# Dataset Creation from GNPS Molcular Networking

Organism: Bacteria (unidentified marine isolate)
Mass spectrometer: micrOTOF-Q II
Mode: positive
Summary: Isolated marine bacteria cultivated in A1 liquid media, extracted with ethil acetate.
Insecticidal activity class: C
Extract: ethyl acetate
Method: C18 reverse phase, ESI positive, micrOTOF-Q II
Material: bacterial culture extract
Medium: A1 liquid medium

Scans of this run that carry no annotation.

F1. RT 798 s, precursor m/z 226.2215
strong (>30%): 93.071 95.079 97.068 100.067 103.047 107.085 111.109 123.114 128.100
medium (5-30%): 91.044 112.114 114.086 115.047 121.081 130.062 135.116 146.066 149.188

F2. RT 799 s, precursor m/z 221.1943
strong (>30%): 91.050 105.070 107.084 135.114
medium (5-30%): 92.052 93.065 95.079 103.052 104.054 106.069 109.100 117.068 119.084 123.109 133.103 136.118
weak (<5%): 96.081 120.086

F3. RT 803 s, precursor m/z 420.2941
strong (>30%): 95.081 97.075 107.083 109.105 114.088 121.098 125.098 240.236 258.244 259.243 420.291
medium (5-30%): 96.080 100.081 108.084 111.088 135.113 150.078 385.247

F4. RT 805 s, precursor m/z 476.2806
strong (>30%): 108.041 272.219 296.256
medium (5-30%): 91.049 95.075 97.060 103.036 107.078 109.087 120.090 277.209 278.263 279.213 280.255 281.238 298.265 314.258 423.301

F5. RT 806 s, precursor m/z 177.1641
strong (>30%): 91.046 92.047 93.064 95.007 95.080 101.080 117.084 120.051 121.106 122.098
medium (5-30%): 91.989 120.999

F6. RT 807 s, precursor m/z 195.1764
strong (>30%): 95.082 107.047 109.098
medium (5-30%): 93.077 95.010 98.056 105.064 105.846 110.057 110.102 117.063 121.122 127.030 128.044 130.065 135.044 135.110 153.059

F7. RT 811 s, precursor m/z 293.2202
strong (>30%): 95.081 275.200 291.203 293.219
medium (5-30%): 91.051 93.065 98.099 103.051 105.068 106.068 107.088 109.094 119.083 131.082 135.109 147.106 276.197 277.212

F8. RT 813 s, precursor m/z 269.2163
strong (>30%): 95.082 105.068 107.084 109.099 119.084 123.115
medium (5-30%): 91.053 93.065 99.078 100.074 111.100 114.090 121.098 125.095 128.104 133.102 135.116 189.161

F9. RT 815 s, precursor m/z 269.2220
strong (>30%): 95.082 105.070 107.085 109.100 123.115
medium (5-30%): 91.051 93.065 96.084 97.090 100.073 110.104 111.088 114.090 119.084 121.098 125.096 133.099 135.117

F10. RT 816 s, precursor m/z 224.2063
strong (>30%): 91.048 92.047 95.082 105.066 146.057
medium (5-30%): 93.080 97.070 100.097 103.055 107.093 109.099 110.099 111.100 112.077 117.054 118.069 120.051 147.058

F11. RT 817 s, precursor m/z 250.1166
strong (>30%): 107.034 134.045 182.052
medium (5-30%): 108.042 109.050 135.047 149.999 165.024 183.053
weak (<5%): 95.082 119.034 125.003 167.027 184.048 194.052

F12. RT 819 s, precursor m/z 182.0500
strong (>30%): 107.034 108.053 109.049 134.040
medium (5-30%): 89.035 92.017 95.080 97.015 103.062 105.089 110.082 111.059 122.073 122.987 123.118 125.006
weak (<5%): 107.952 165.021

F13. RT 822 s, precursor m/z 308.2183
strong (>30%): 308.219
medium (5-30%): 275.202 290.204 306.199
weak (<5%): 91.049 105.068 107.084 111.079 121.098 128.071 135.090 137.065 189.879 257.182 273.186 291.209 292.217 293.199

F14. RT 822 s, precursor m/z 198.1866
strong (>30%): 95.079 97.080 100.071 107.082 109.098 111.079 114.089
medium (5-30%): 64.941 86.072 91.050 96.077 99.039 112.077 115.067 121.097 123.112 124.115
weak (<5%): 96.927

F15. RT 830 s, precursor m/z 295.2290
strong (>30%): 293.219
medium (5-30%): 91.046 92.053 95.083 97.057 98.106 100.073 105.070 107.081 109.100 117.066 121.102 253.093 259.216 261.216 277.214 278.216 279.225

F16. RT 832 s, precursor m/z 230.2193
strong (>30%): 95.082 97.093 100.073 107.084 109.101 111.100 114.091 121.100 125.096 135.115
medium (5-30%): 91.051 93.066 98.096 123.114 128.106 139.111 142.121 177.166

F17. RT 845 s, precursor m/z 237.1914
strong (>30%): 95.080 105.066 107.093 109.099 111.076 121.094
medium (5-30%): 91.049 93.065 96.080 97.064 101.059 103.049 104.056 112.086 115.054 117.065 125.095 137.085

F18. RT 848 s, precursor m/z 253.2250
strong (>30%): 95.081 109.101
medium (5-30%): 91.049 93.063 96.085 97.090 100.072 105.068 107.084 110.101 111.113 114.089 119.088 121.107 123.116 133.099 135.115 137.125

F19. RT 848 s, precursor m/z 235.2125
strong (>30%): 91.050 95.080 105.070 107.085 109.098
medium (5-30%): 93.063 99.066 103.052 104.057 111.107 117.064 119.027 120.039 123.021 123.114 131.075 133.105 135.113

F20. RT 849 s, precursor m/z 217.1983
strong (>30%): 91.050 93.069 94.065 95.076 97.005 102.033 103.053 105.077 106.072 109.102 117.060 121.099 122.092 126.035 127.042 128.026 133.101 161.132

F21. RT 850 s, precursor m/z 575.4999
strong (>30%): 95.082 109.100 270.243 288.253
medium (5-30%): 97.093 105.068 107.084 111.110 119.084 121.099 123.113 133.100 135.116 137.127 147.116 252.234 271.241 289.256

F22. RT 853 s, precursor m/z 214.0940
strong (>30%): 126.036
medium (5-30%): 94.048 97.011 99.025 112.021 113.033 127.034 128.033
weak (<5%): 98.097 100.018 114.086 115.058 116.034 119.100 122.117 128.158 154.077 212.209

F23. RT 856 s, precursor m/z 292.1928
strong (>30%): 95.082 97.097 111.114 275.081 275.159
medium (5-30%): 91.053 105.067 107.083 109.100 125.132 128.050 129.057 130.059 135.112 146.028 276.081 276.171 277.211

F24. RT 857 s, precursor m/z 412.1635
strong (>30%): 259.086 277.095 278.100
medium (5-30%): 120.043 129.055 133.053 260.089
weak (<5%): 92.043 105.040 130.045 155.060 279.101 377.282

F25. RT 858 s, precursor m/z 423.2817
strong (>30%): 105.066 120.048 268.225 369.256 370.246 387.268 388.258 405.276 423.283
medium (5-30%): 91.048 95.078 121.047 343.264 352.231 361.299 389.240 406.275 407.129

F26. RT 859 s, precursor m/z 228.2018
strong (>30%): 95.081 109.101
medium (5-30%): 91.050 93.066 96.085 97.094 99.074 105.067 107.085 110.103 111.115 119.082 121.100 123.099 133.103 137.094 175.148
weak (<5%): 122.102

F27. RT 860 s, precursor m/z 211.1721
strong (>30%): 95.081 109.100
medium (5-30%): 91.058 93.073 98.058 100.071 105.072 107.079 109.979 115.049 116.092 121.096 123.114 124.121 133.093 137.090 167.153 169.070

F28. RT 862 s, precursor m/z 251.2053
strong (>30%): 91.049 95.082 105.066 107.080 109.096
medium (5-30%): 93.065 97.085 100.072 103.044 111.073 115.050 119.114 121.107 123.118 131.090 133.108 135.114 147.113

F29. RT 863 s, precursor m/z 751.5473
strong (>30%): 268.226 286.235 412.284 430.294 466.313
medium (5-30%): 269.223 287.236 288.246 319.242 337.250 343.190 348.228 354.276 408.315 431.291 448.303 465.323 467.314

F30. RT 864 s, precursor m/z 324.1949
strong (>30%): 105.063 289.178 291.198 322.226
medium (5-30%): 93.064 95.046 97.085 107.082 117.065 120.078 121.024 132.077 262.193 269.158 290.202 305.128 305.243 307.170

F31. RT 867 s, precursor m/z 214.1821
strong (>30%): 95.082 109.095
medium (5-30%): 91.050 97.059 100.068 105.055 107.048 110.109 111.074 113.021 116.100 119.029 120.092 121.097 127.034 152.151 161.105
weak (<5%): 96.079

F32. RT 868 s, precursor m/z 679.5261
strong (>30%): 272.222 354.278 372.288 390.297 408.309
medium (5-30%): 95.081 100.073 107.085 109.100 121.098 273.224 319.240 337.251 338.254 355.281 373.292 391.302 409.313

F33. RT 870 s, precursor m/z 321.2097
strong (>30%): 91.051 93.065 95.084 97.094 105.068 107.083 109.100 111.111 119.083 121.104 123.113 133.103 285.196 286.192
medium (5-30%): 112.116 288.204 304.202 307.181

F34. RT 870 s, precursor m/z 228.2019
strong (>30%): 95.082 109.101
medium (5-30%): 91.050 93.066 96.085 97.092 101.092 105.069 107.084 110.104 111.081 119.084 123.115 133.100 135.116 165.163
weak (<5%): 99.077 175.148

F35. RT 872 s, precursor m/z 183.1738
strong (>30%): 95.081 109.101
medium (5-30%): 91.052 93.052 96.085 108.086 110.101 123.114
weak (<5%): 106.061 165.047

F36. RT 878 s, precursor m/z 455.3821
strong (>30%): 95.082 109.101 211.174 228.204 229.192
medium (5-30%): 91.050 93.066 96.085 105.068 107.084 110.103 111.080 119.083 123.115 133.099 135.115 165.163 175.148

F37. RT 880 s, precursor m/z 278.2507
strong (>30%): 93.057 95.083 105.067 107.085 109.109 121.109 123.037 123.108 134.075 262.219
medium (5-30%): 89.041 91.048 97.060 110.101 119.090 130.070 260.259 278.247

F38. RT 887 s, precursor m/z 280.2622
strong (>30%): 95.084 264.228 265.205 280.265
medium (5-30%): 91.051 93.064 97.067 105.024 105.061 107.084 109.096 110.065 122.035 123.111 124.081 147.089 261.220 263.100

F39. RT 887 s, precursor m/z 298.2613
strong (>30%): 91.050 95.081 105.070 107.085 109.097 121.097 265.215 282.240
medium (5-30%): 93.064 96.086 97.064 99.037 111.086 123.113 125.095 244.186 263.230 264.228

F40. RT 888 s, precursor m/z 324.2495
strong (>30%): 324.248
medium (5-30%): 322.235
weak (<5%): 105.066 107.077 266.181 267.176 277.088 289.168 290.201 292.224 305.166

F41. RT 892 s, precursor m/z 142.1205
strong (>30%): 110.079 113.031 126.026
medium (5-30%): 50.293 85.553

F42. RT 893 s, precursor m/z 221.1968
strong (>30%): 91.052 101.052 102.044 104.055 105.031 115.060 116.044 117.067 118.059 121.074 128.057 129.055 130.062 142.060 143.076 156.057 160.068 176.050

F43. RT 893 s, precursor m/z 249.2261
strong (>30%): 91.046 92.049 95.079 96.100 97.056 107.042 109.108 113.012 133.059 135.112 161.133 171.053
medium (5-30%): 103.057 110.090 111.113 119.072 136.056 159.116

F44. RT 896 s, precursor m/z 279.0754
strong (>30%): 251.082 279.078
medium (5-30%): 100.072 103.053 107.043 108.082 128.047 151.142 169.067 205.072 252.082 261.061 263.245 264.240 265.215
weak (<5%): 119.084 133.105 146.077

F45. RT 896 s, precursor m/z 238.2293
strong (>30%): 95.080 100.071 107.088
medium (5-30%): 91.046 96.082 97.094 98.052 108.068 109.118 111.075 112.030 115.113 119.078 121.095 123.115 135.098 145.057 147.109

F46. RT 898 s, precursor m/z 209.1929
strong (>30%): 91.048 95.081 97.061 107.079 109.100
medium (5-30%): 93.063 97.096 98.060 99.074 105.073 108.092 111.087 115.052 119.077 121.101 123.117 135.113 136.116

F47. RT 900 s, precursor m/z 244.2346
strong (>30%): 95.081 100.073 107.085 109.099 114.089 121.103
medium (5-30%): 93.066 96.086 97.074 108.082 111.107 123.113 125.124 126.125 128.103 135.120 136.113 226.219

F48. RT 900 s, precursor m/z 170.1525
strong (>30%): 91.050 93.070 97.057 100.073 104.042 107.075 130.003
medium (5-30%): 94.110

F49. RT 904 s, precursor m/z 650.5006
strong (>30%): 95.080 100.073 107.085 109.100 111.108 114.090 121.099 135.116 226.220
medium (5-30%): 97.066 123.119 125.105 128.108 139.110 142.127 153.128 156.132 353.248

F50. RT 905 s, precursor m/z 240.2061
strong (>30%): 95.081 107.083 109.101 121.101
medium (5-30%): 91.050 93.067 96.082 97.085 100.075 105.070 110.099 111.102 114.090 122.099 123.112 124.111 125.100 135.118

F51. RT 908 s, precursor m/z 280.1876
strong (>30%): 280.190
medium (5-30%): 91.049 95.083 109.100 115.067 265.206
weak (<5%): 93.065 97.049 98.118 105.064 107.081 121.094 127.107 129.121 205.079 238.234 262.172 266.206

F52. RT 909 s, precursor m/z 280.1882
strong (>30%): 95.082 265.216 280.187
medium (5-30%): 97.068 105.077 107.083 109.113 115.071 140.106 256.088 263.237 266.203
weak (<5%): 114.081 123.114 132.048 133.146 261.216 273.093

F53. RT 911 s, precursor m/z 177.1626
strong (>30%): 89.056 92.051 94.067 95.082 107.082 118.091 120.038 121.101
medium (5-30%): 108.951 138.066 148.053 156.125

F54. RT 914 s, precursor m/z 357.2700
strong (>30%): 294.243 311.268 312.259
medium (5-30%): 95.078 96.075 240.184 262.249 295.245 296.131 304.261 305.260 311.105 313.260 322.272 323.256 324.181 340.233 357.273

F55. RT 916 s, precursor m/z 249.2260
strong (>30%): 91.050 93.063 95.082 105.067 109.104 135.115
medium (5-30%): 97.071 104.059 107.083 113.015 117.065 121.097 125.091 131.085 133.064 133.151 147.109 161.123

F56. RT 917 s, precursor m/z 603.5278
strong (>30%): 284.259
medium (5-30%): 95.082 109.101 266.248 267.238 285.261 302.268
weak (<5%): 97.094 107.085 111.113 119.084 121.100 123.114 133.101 135.116 268.238 303.273 324.251

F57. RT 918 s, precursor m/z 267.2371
strong (>30%): 95.081 105.066 109.100 121.098
medium (5-30%): 91.046 93.064 97.075 99.073 100.075 107.087 111.084 114.088 119.086 123.115 125.096 135.115 161.132 267.233

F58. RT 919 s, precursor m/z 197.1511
strong (>30%): 91.052 94.039 96.084 97.024 97.095 98.066 99.045 107.043 115.053 122.956 158.202
medium (5-30%): 108.069 110.129 120.964 125.994

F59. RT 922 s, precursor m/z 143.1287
strong (>30%): 93.067 112.022 114.119
medium (5-30%): 102.118 107.080 113.025 113.955 116.103 116.992

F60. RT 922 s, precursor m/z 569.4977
strong (>30%): 268.227 285.254
medium (5-30%): 95.081 107.083 109.099 121.100 123.115 135.115 269.230 286.256
weak (<5%): 100.074 110.098 114.091 124.111 138.127 149.132 152.143 324.248

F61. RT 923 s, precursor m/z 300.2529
strong (>30%): 95.081 97.093 105.068 109.100 111.114 266.247 267.231
medium (5-30%): 91.049 100.073 107.083 119.085 121.101 123.112 133.099 135.114 139.116 265.223 284.261

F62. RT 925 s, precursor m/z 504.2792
strong (>30%): 277.097 278.103
medium (5-30%): 97.060 100.081 111.101 259.087 260.092 262.176 263.197 266.220 279.110 307.214 325.228 326.222 504.279
weak (<5%): 121.088 129.049 136.059

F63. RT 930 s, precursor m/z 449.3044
strong (>30%): 268.263
medium (5-30%): 107.082 269.266 413.283 431.288
weak (<5%): 95.078 120.044 277.216 286.271 291.176 294.228 378.241 387.300 395.252 414.268 430.273 432.284 447.307

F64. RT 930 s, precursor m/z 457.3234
strong (>30%): 136.060 389.262 457.323
medium (5-30%): 111.051 137.060 293.090 294.088 390.261 397.207 401.264 439.179 455.257
weak (<5%): 109.098 275.078 278.108 372.227 391.263 398.204

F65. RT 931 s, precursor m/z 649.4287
strong (>30%): 284.261 649.426
medium (5-30%): 266.248 285.264 324.248 334.235 346.205 348.225 350.225 351.226 352.241
weak (<5%): 109.098 267.241 294.243 325.269 330.211 347.198 349.211

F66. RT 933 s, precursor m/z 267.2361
strong (>30%): 95.081 107.084 109.100
medium (5-30%): 91.048 97.065 99.080 100.070 105.070 110.110 111.115 112.109 114.085 119.082 121.096 123.111 133.093 135.115 196.174

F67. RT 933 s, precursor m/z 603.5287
strong (>30%): 284.258
medium (5-30%): 95.082 109.100 111.112 123.113 266.247 267.235 285.260 302.267
weak (<5%): 97.094 107.085 119.083 121.099 133.099 135.115 268.234 286.262 300.252

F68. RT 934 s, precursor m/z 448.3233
strong (>30%): 268.262
medium (5-30%): 269.265 286.277 291.176 413.280 431.283
weak (<5%): 107.077 111.110 120.037 121.099 128.106 276.215 287.271 294.243 341.225 393.256 396.241 429.261

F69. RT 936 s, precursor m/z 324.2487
strong (>30%): 324.249
medium (5-30%): 322.232
weak (<5%): 292.230 306.239

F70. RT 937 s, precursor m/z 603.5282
strong (>30%): 284.259 300.252
medium (5-30%): 95.082 107.085 109.100 121.098 123.112 265.215 266.246 267.236 270.243 282.242 283.244 285.260 301.255 302.267 303.271
weak (<5%): 135.114

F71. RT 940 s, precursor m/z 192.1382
strong (>30%): 91.049 119.047
medium (5-30%): 92.059 93.067 95.079 105.065 120.058
weak (<5%): 100.072 107.077 110.070 115.055 116.054 118.102 135.126 137.088 148.073

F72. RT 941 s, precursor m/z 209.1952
strong (>30%): 91.056 95.083 96.083 97.095 115.053
medium (5-30%): 99.075 105.072 107.057 109.070 110.100 114.088 120.047 121.104 122.108 123.113 140.060 152.147 156.084

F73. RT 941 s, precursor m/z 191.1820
strong (>30%): 91.051 119.048
medium (5-30%): 95.084 105.064 120.050
weak (<5%): 91.123 92.046 93.066 101.080 102.084 107.079 115.050 118.078 121.088

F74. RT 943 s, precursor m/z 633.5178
strong (>30%): 324.249 332.218 334.234
medium (5-30%): 100.074 107.084 109.100 111.108 114.092 121.096 135.114 226.215 244.226 322.231 333.220 335.233 336.248 356.295 374.304
